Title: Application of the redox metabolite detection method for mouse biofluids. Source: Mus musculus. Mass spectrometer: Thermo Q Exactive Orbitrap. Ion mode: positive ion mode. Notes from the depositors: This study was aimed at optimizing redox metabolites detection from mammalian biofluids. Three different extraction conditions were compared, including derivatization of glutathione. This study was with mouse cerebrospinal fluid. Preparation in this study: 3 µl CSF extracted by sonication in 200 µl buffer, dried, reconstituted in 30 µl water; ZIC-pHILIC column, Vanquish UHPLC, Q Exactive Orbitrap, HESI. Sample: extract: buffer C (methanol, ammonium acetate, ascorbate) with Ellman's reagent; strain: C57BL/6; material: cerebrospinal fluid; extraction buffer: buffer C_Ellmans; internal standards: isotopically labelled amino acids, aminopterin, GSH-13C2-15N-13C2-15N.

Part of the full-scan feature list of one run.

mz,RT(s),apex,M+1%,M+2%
74.096,565,7.9e6,-,-
132.077,565,2.0e6,-,-
441.162,565,6.0e5,26,-
418.961,565,4.3e5,-,-
414.005,565,3.3e5,-,-
102.128,565,3.2e5,-,-
267.097,565,2.5e5,-,-
302.994,565,2.0e5,-,-
249.108,565,1.6e5,-,-
256.092,565,1.2e5,-,-
144.982,566,4.2e5,-,-
397.022,566,1.4e5,-,-
365.105,568,6.3e5,15,-
221.003,568,6.2e5,6,-
418.961,572,2.8e6,-,-
414.005,572,2.3e6,-,-
132.077,572,9.4e5,-,-
441.162,572,2.7e5,-,-
162.076,574,1.8e6,7,-
130.159,574,9.2e5,-,-
139.123,574,6.7e5,-,-
180.087,574,6.5e5,6,-
144.065,574,3.3e5,-,-
146.980,574,1.8e5,-,-
448.363,574,1.7e5,25,-
436.341,574,1.6e5,-,-
407.269,574,1.5e5,-,-
464.373,574,1.5e5,-,-
384.114,574,1.4e5,-,-
517.429,574,1.4e5,-,-
545.460,574,1.3e5,-,-
106.050,577,2.5e5,-,-
123.040,577,2.4e5,-,-
227.114,580,8.9e5,-,-
74.096,581,6.9e6,-,-
135.101,581,4.5e5,-,-
106.050,583,3.6e5,-,-
136.064,583,2.2e5,-,-
74.096,584,8.0e6,5,-
154.074,584,1.2e6,-,-
113.107,586,2.5e5,-,-
74.096,587,6.3e6,6,-
198.085,590,2.6e5,-,-
508.073,590,1.3e5,19,-
176.103,595,2.0e6,6,-
159.076,595,1.5e6,7,-
184.073,595,4.1e5,6,-
139.055,595,3.2e5,-,-
451.007,595,1.6e5,18,-
598.000,599,7.0e5,23,16
544.457,599,3.7e5,-,-
182.165,599,1.8e5,-,-
184.181,599,1.4e5,-,-
572.488,599,1.4e5,-,-
210.196,599,1.3e5,-,-
156.077,601,9.2e5,-,-
241.129,601,9.2e5,-,-
602.955,603,1.3e5,-,-
135.101,605,4.8e5,-,-
626.031,605,1.8e5,-,-
469.017,605,1.2e5,-,-
256.030,605,1.2e5,-,-
276.118,607,2.2e6,11,-
212.043,607,4.9e5,-,-
132.077,607,2.0e5,-,-
166.071,611,3.3e6,6,-
210.061,611,8.3e5,7,-
192.050,611,6.6e5,9,-
233.026,614,6.5e5,6,-
255.008,614,5.2e5,-,-
414.005,614,4.1e5,-,-
442.037,614,1.6e5,-,-
235.056,614,1.5e5,-,-
174.998,616,3.2e5,-,-
232.129,618,2.3e5,-,-
236.998,618,2.1e5,-,-
365.105,620,5.0e5,-,-
249.045,622,2.3e5,-,-
156.987,622,1.8e5,-,-
277.139,625,2.0e5,-,-
74.096,633,5.6e6,-,-
74.096,640,5.6e6,-,-
135.102,644,4.1e5,-,-
233.149,649,3.0e5,10,-
274.975,651,1.4e5,-,-
74.096,653,5.7e6,-,-
252.992,653,6.1e5,8,-
598.000,653,2.4e5,26,15
482.997,653,1.6e5,-,-
181.008,655,3.8e5,-,-
104.107,662,1.8e6,6,-
414.005,662,3.0e5,-,-
391.044,662,2.1e5,16,-
132.077,662,1.6e5,-,-
114.091,670,5.1e5,-,-
74.096,677,6.2e6,-,-
74.096,681,4.4e6,-,-
128.953,684,3.0e5,-,-
114.091,686,4.8e5,-,-
74.096,692,6.7e6,-,-
